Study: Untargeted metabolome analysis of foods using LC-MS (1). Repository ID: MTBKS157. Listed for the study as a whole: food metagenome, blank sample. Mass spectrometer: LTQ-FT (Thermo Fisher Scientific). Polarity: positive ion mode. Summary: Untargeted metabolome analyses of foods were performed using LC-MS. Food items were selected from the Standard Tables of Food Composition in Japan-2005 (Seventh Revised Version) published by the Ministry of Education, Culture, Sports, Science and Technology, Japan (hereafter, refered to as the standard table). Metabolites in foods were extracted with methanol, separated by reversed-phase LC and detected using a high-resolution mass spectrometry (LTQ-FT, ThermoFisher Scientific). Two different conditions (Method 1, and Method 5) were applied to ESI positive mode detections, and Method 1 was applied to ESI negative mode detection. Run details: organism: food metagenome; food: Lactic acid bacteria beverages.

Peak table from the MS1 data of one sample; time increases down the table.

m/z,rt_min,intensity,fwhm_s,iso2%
1126.335,12.79,1.5e4,33,-
365.105,12.81,6.1e4,20,-
252.108,12.81,6.0e4,11,-
295.101,12.81,3.9e4,21,-
884.250,12.81,2.8e4,12,-
836.124,12.81,2.6e4,6,-
720.139,12.81,2.6e4,12,-
361.153,12.81,2.4e4,35,-
452.128,12.81,2.3e4,34,-
932.244,12.81,1.8e4,27,-
547.144,12.81,1.6e4,34,-
383.077,12.81,1.5e4,7,-
259.081,12.84,2.1e4,8,-
309.118,12.84,1.7e4,15,-
696.224,12.84,1.7e4,29,-
451.144,12.86,3.5e4,18,-
347.167,12.86,2.4e4,11,-
385.170,12.89,3.6e4,11,-
1110.923,12.89,1.9e4,11,-
353.107,12.89,1.6e4,11,-
258.108,12.91,6.8e4,14,-
460.114,12.91,2.6e4,14,-
385.091,12.91,1.7e4,12,-
515.208,12.94,3.8e4,10,-
442.191,12.97,7.2e4,17,-
558.087,12.97,3.6e4,13,-
703.193,12.97,3.0e4,43,-
577.100,12.97,2.9e4,5,-
966.119,12.99,7.0e4,40,-
424.947,12.99,6.6e4,10,-
394.606,12.99,6.5e4,9,-
750.986,12.99,6.3e4,16,-
519.586,12.99,6.1e4,13,-
452.129,12.99,5.8e4,9,-
223.117,12.99,5.7e4,27,-
521.092,12.99,5.4e4,13,-
565.609,12.99,5.3e4,16,-
271.080,12.99,4.8e4,12,-
520.212,12.99,4.8e4,19,-
450.787,12.99,4.6e4,10,-
516.721,12.99,4.4e4,13,-
594.108,12.99,4.4e4,6,-
241.103,12.99,4.4e4,15,-
745.532,12.99,4.2e4,25,-
449.378,12.99,4.0e4,12,-
564.129,12.99,3.9e4,43,-
273.096,12.99,3.6e4,6,-
480.809,12.99,3.2e4,19,-
201.076,12.99,3.0e4,16,-
489.200,12.99,2.4e4,15,-
920.670,13.02,7.2e4,13,-
631.208,13.02,7.0e4,7,-
517.341,13.02,6.9e4,19,-
337.113,13.02,6.9e4,7,-
261.097,13.02,6.6e4,13,-
518.835,13.02,6.6e4,16,-
394.589,13.02,6.2e4,16,-
613.780,13.02,6.2e4,12,-
291.107,13.02,6.1e4,4,-
518.710,13.02,6.1e4,11,-
1104.793,13.02,6.0e4,15,-
394.580,13.02,5.7e4,13,-
479.846,13.02,5.7e4,40,-
481.776,13.02,5.6e4,28,-
502.196,13.02,5.5e4,13,-
840.135,13.02,5.3e4,11,-
552.407,13.02,5.2e4,10,-
502.203,13.02,5.0e4,19,-
611.600,13.02,4.9e4,11,-
344.126,13.02,4.8e4,7,-
517.465,13.02,4.8e4,13,-
145.049,13.02,4.6e4,32,-
366.139,13.02,4.5e4,6,-
963.529,13.02,4.3e4,16,-
219.026,13.02,4.1e4,6,-
371.102,13.02,4.1e4,10,-
559.880,13.02,4.1e4,10,-
448.536,13.02,4.1e4,25,-
448.256,13.02,4.0e4,17,-
670.704,13.02,3.9e4,40,-
960.952,13.02,3.9e4,10,-
384.149,13.02,3.7e4,11,-
747.860,13.02,3.7e4,15,-
368.279,13.02,3.6e4,12,-
241.102,13.02,3.5e4,9,-
321.118,13.02,3.5e4,9,-
460.342,13.02,3.4e4,18,-
482.208,13.02,3.4e4,13,-
547.197,13.02,3.4e4,6,-
198.097,13.02,3.3e4,15,-
368.284,13.02,3.3e4,14,-
539.609,13.02,3.3e4,10,-
229.070,13.02,3.0e4,9,-
219.025,13.02,3.0e4,11,-
225.075,13.02,2.9e4,15,-
205.070,13.02,2.3e4,33,-
424.942,13.04,7.3e4,13,-
363.068,13.04,6.9e4,18,-
1104.810,13.04,6.3e4,18,-
690.500,13.04,6.0e4,11,-
920.686,13.04,5.9e4,19,-
460.352,13.04,5.7e4,30,-
247.080,13.04,5.6e4,9,-
385.134,13.04,5.5e4,9,-
349.112,13.04,5.1e4,6,-
271.079,13.04,4.4e4,11,-
345.117,13.04,4.3e4,7,-
502.210,13.04,4.1e4,12,-
243.085,13.04,4.0e4,16,-
261.095,13.04,3.9e4,13,-
1118.856,13.04,3.9e4,19,-
631.172,13.04,3.7e4,10,-
789.137,13.04,3.5e4,15,-
518.211,13.04,3.4e4,9,-
521.471,13.04,3.2e4,19,-
519.961,13.04,3.2e4,10,-
957.112,13.04,2.8e4,11,-
623.186,13.04,2.7e4,23,-
432.170,13.04,2.5e4,11,-
562.216,13.04,2.4e4,11,-
219.086,13.04,2.4e4,11,-
397.637,13.04,2.1e4,21,-
315.107,13.04,2.0e4,16,-
625.184,13.04,1.9e4,15,-
532.135,13.04,1.8e4,28,-
198.097,13.04,1.8e4,23,-
1348.911,13.06,7.2e4,22,-
424.953,13.06,7.2e4,10,-
237.097,13.06,4.6e4,7,-
291.106,13.06,3.2e4,15,-
205.071,13.06,2.8e4,13,-
235.080,13.06,2.6e4,18,-
333.118,13.06,2.3e4,6,-
510.493,13.06,2.2e4,24,-
380.107,13.06,2.0e4,29,-
453.100,13.09,2.8e4,15,-
469.120,13.09,2.8e4,19,-
1110.905,13.11,3.6e4,19,-
686.242,13.11,2.3e4,18,-
542.159,13.11,2.2e4,19,-
424.946,13.13,5.9e4,9,-
277.092,13.13,3.9e4,14,-
365.105,13.13,3.7e4,6,-
394.592,13.16,6.9e4,13,-
1054.314,13.16,2.8e4,11,-
219.086,13.16,1.6e4,15,-
552.428,13.18,6.7e4,16,-
219.026,13.18,1.9e4,14,-
712.199,13.21,5.6e4,33,-
460.114,13.21,4.4e4,14,-
707.221,13.21,4.2e4,14,-
379.088,13.21,4.0e4,19,-
280.139,13.21,3.5e4,10,-
396.186,13.21,3.3e4,14,-
297.117,13.21,1.6e4,12,-
802.318,13.23,6.0e4,14,-
1110.874,13.23,2.8e4,8,-
541.641,13.23,2.6e4,14,-
577.101,13.23,2.0e4,12,-
385.092,13.23,1.6e4,8,-
622.254,13.26,6.9e4,12,-
365.105,13.26,2.5e4,14,-
247.140,13.26,2.1e4,11,-
520.087,13.26,1.8e4,8,-
340.159,13.26,1.7e4,9,-
280.139,13.29,6.4e4,6,-
532.223,13.29,5.7e4,12,-
460.193,13.29,5.2e4,15,-
552.444,13.29,4.8e4,15,-
371.167,13.29,4.4e4,6,-
379.088,13.29,4.0e4,9,-
883.256,13.29,3.5e4,17,-
586.233,13.29,3.3e4,12,-
589.063,13.29,3.1e4,11,-
323.144,13.29,2.4e4,12,-
631.672,13.29,1.7e4,8,-
424.936,13.31,6.0e4,9,-
1104.800,13.31,4.0e4,11,-
502.196,13.31,4.0e4,12,-
370.169,13.31,3.4e4,8,-
186.087,13.31,2.5e4,8,-
451.353,13.31,1.8e4,17,-
561.338,13.31,1.7e4,11,-
414.045,13.34,6.3e4,32,-
920.674,13.34,4.3e4,12,-
298.061,13.34,2.6e4,9,-
186.087,13.34,2.5e4,11,-
370.082,13.36,2.0e4,14,-
562.233,13.36,1.7e4,13,-
768.125,13.39,5.2e4,14,-
750.112,13.39,2.0e4,19,-
385.170,13.42,6.6e4,20,-
325.107,13.42,6.0e4,13,-
258.108,13.42,5.4e4,9,-
223.118,13.42,3.9e4,15,-
648.117,13.42,3.7e4,8,-
261.097,13.42,3.7e4,16,-
247.081,13.42,3.4e4,15,-
370.170,13.42,3.3e4,11,-
424.958,13.45,6.6e4,12,-
1104.842,13.45,6.2e4,10,-
394.603,13.45,6.1e4,6,-
844.083,13.45,3.5e4,21,-
397.134,13.45,2.6e4,22,-
635.288,13.47,7.2e4,5,-
327.117,13.47,5.6e4,25,-
578.308,13.47,5.3e4,7,-
516.845,13.47,4.1e4,39,-
309.118,13.47,4.0e4,24,-
483.722,13.47,3.9e4,31,-
558.576,13.47,3.8e4,45,-
1135.375,13.47,3.2e4,12,-
958.389,13.47,3.0e4,10,-
480.167,13.47,2.9e4,47,-
676.596,13.47,2.8e4,43,-
785.371,13.47,2.7e4,8,-
237.097,13.47,2.6e4,15,-
247.092,13.47,2.4e4,9,-
145.050,13.47,2.3e4,26,-
291.107,13.47,2.1e4,24,-
186.076,13.47,1.7e4,12,-
415.546,13.49,7.1e4,4,-
516.970,13.49,7.1e4,19,-
520.463,13.49,6.4e4,38,-
1343.868,13.49,6.0e4,42,-
450.504,13.49,5.9e4,16,-
517.963,13.49,5.9e4,22,-
424.181,13.49,5.8e4,10,-
1353.992,13.49,5.6e4,13,-
845.075,13.49,5.5e4,15,-
561.631,13.49,5.2e4,12,-
243.086,13.49,5.1e4,13,-
460.362,13.49,5.0e4,12,-
460.763,13.49,5.0e4,5,-
1129.404,13.49,5.0e4,21,-
492.175,13.49,4.9e4,5,-
518.087,13.49,4.8e4,15,-
837.202,13.49,4.5e4,21,-
564.720,13.49,4.4e4,37,-
611.948,13.49,4.3e4,21,-
563.539,13.49,4.3e4,15,-
562.510,13.49,4.2e4,13,-
957.115,13.49,3.9e4,13,-
481.992,13.49,3.9e4,18,-
481.239,13.49,3.9e4,16,-
240.108,13.49,3.9e4,4,-
368.291,13.49,3.8e4,15,-
960.954,13.49,3.5e4,13,-
517.218,13.49,3.5e4,16,-
519.961,13.49,3.1e4,10,-
518.212,13.49,3.1e4,7,-
638.064,13.49,3.1e4,15,-
259.081,13.49,2.7e4,10,-
561.485,13.49,2.7e4,15,-
539.599,13.49,2.6e4,29,-
520.839,13.49,2.6e4,10,-
789.211,13.49,2.2e4,18,-
255.164,13.51,6.9e4,6,-
362.144,13.51,6.0e4,7,-
502.195,13.51,5.9e4,8,-
600.292,13.51,5.2e4,8,-
684.282,13.51,5.0e4,5,-
518.336,13.51,4.7e4,13,-
747.861,13.51,4.6e4,16,-
480.703,13.51,4.3e4,8,-
559.012,13.51,3.7e4,12,-
145.049,13.51,3.5e4,51,-
616.849,13.51,3.3e4,33,-
422.795,13.51,2.9e4,37,-
519.335,13.51,2.8e4,15,-
690.323,13.51,2.7e4,12,-
690.485,13.51,2.6e4,7,-
560.172,13.51,2.3e4,13,-
254.157,13.51,2.3e4,9,-
849.066,13.51,2.3e4,9,-
502.203,13.54,6.8e4,8,-
460.353,13.54,6.2e4,7,-
437.972,13.54,4.5e4,8,-
516.228,13.54,4.2e4,13,-
635.179,13.54,3.9e4,6,-
368.285,13.54,3.4e4,18,-
357.213,13.54,3.2e4,7,-
217.070,13.54,2.9e4,18,-
729.578,13.54,2.6e4,7,-
297.118,13.54,2.3e4,18,-
589.070,13.56,6.9e4,28,-
424.952,13.56,4.7e4,11,-
517.609,13.56,4.4e4,7,-
243.086,13.56,3.9e4,19,-
427.016,13.56,3.5e4,19,-
605.259,13.56,3.3e4,10,-
380.192,13.56,3.0e4,16,-
379.123,13.56,1.8e4,8,-
207.086,13.56,1.7e4,9,-
345.058,13.58,6.7e4,27,-
690.504,13.58,3.6e4,28,-
541.248,13.58,3.4e4,8,-
339.128,13.58,2.4e4,23,-
768.122,13.58,2.0e4,21,-
441.099,13.58,1.9e4,21,-
235.081,13.58,1.9e4,13,-
578.766,13.58,1.9e4,8,-
654.311,13.58,1.7e4,26,-
606.072,13.61,4.4e4,23,-
689.069,13.61,3.3e4,6,-
482.752,13.61,3.3e4,13,-
198.097,13.61,1.8e4,10,-
309.118,13.64,2.6e4,17,-
1110.815,13.64,1.8e4,18,-
394.590,13.66,4.2e4,16,-
930.176,13.66,3.0e4,17,-
768.126,13.66,2.2e4,12,-
505.176,13.69,3.2e4,24,-
365.105,13.69,2.7e4,11,-
271.081,13.69,2.5e4,7,-
290.075,13.69,1.9e4,13,-
735.337,13.69,1.8e4,8,-
687.173,13.69,1.7e4,13,-
548.141,13.69,1.5e4,25,-
613.801,13.72,6.2e4,22,-
237.097,13.72,2.4e4,40,-
394.591,13.72,2.4e4,17,-
379.087,13.72,2.4e4,10,-
308.105,13.72,2.2e4,10,-
247.081,13.72,2.0e4,28,-
629.167,13.72,1.5e4,37,-
219.026,13.72,1.5e4,15,-
482.752,13.74,3.1e4,15,-
460.201,13.74,2.9e4,14,-
1104.809,13.74,2.7e4,29,-
488.169,13.74,2.0e4,21,-
451.144,13.74,1.8e4,15,-
653.809,13.74,1.7e4,18,-
259.081,13.74,1.5e4,17,-
533.154,13.77,2.2e4,14,-
339.128,13.77,1.7e4,14,-
277.092,13.77,1.5e4,10,-
964.497,13.80,4.7e4,40,-
371.101,13.80,2.3e4,18,-
195.086,13.80,1.7e4,18,-
690.491,13.83,5.3e4,7,-
576.097,13.83,5.3e4,12,-
613.770,13.83,5.0e4,7,-
789.128,13.83,3.8e4,7,-
424.921,13.83,3.2e4,7,-
394.570,13.83,3.2e4,5,-
297.118,13.83,1.9e4,38,-
271.081,13.83,1.9e4,45,-
707.220,13.86,5.8e4,140,-
163.059,13.86,3.5e4,12,-
552.403,13.86,2.0e4,10,-
712.699,13.86,1.7e4,17,-
704.712,13.89,2.3e4,32,-
365.105,13.92,5.2e4,30,-
460.356,13.92,2.1e4,7,-
533.655,13.92,1.7e4,28,-
367.123,13.92,1.6e4,32,-
789.173,13.94,4.7e4,23,-
1381.007,13.94,3.2e4,13,-
325.107,13.94,2.5e4,23,-
441.100,13.94,1.9e4,6,-
385.091,13.97,2.6e4,15,-
789.186,13.97,2.0e4,14,-
875.765,13.97,1.9e4,11,-
145.050,13.97,1.8e4,26,-
703.267,13.97,1.5e4,18,-
613.822,13.99,2.5e4,14,-
920.698,13.99,2.4e4,16,-
424.954,13.99,2.1e4,14,-
460.201,13.99,1.5e4,14,-
345.058,14.02,5.3e4,18,-
289.091,14.02,5.0e4,6,-
382.082,14.02,2.8e4,32,-
265.091,14.02,2.1e4,38,-
361.153,14.02,2.1e4,14,-
385.170,14.02,2.1e4,11,-
552.439,14.02,2.0e4,21,-
380.107,14.02,1.6e4,41,-
324.207,14.02,1.5e4,36,-
243.086,14.05,3.0e4,34,-
723.194,14.07,6.6e4,117,-
217.071,14.07,2.5e4,40,-
439.200,14.07,2.2e4,12,-
308.105,14.07,2.1e4,20,-
426.008,14.07,1.9e4,11,-
613.809,14.10,6.3e4,19,-
552.430,14.10,4.5e4,18,-
424.948,14.10,3.5e4,19,-
394.595,14.10,3.4e4,21,-
460.360,14.10,2.6e4,16,-
708.223,14.10,1.6e4,30,-
295.102,14.12,3.6e4,10,-
385.091,14.12,1.8e4,10,-
533.154,14.15,3.8e4,44,-
636.269,14.15,2.8e4,15,-
452.128,14.15,2.5e4,23,-
543.131,14.15,1.7e4,54,-
360.144,14.15,1.5e4,26,-
613.783,14.18,5.8e4,12,-
875.268,14.18,2.5e4,44,-
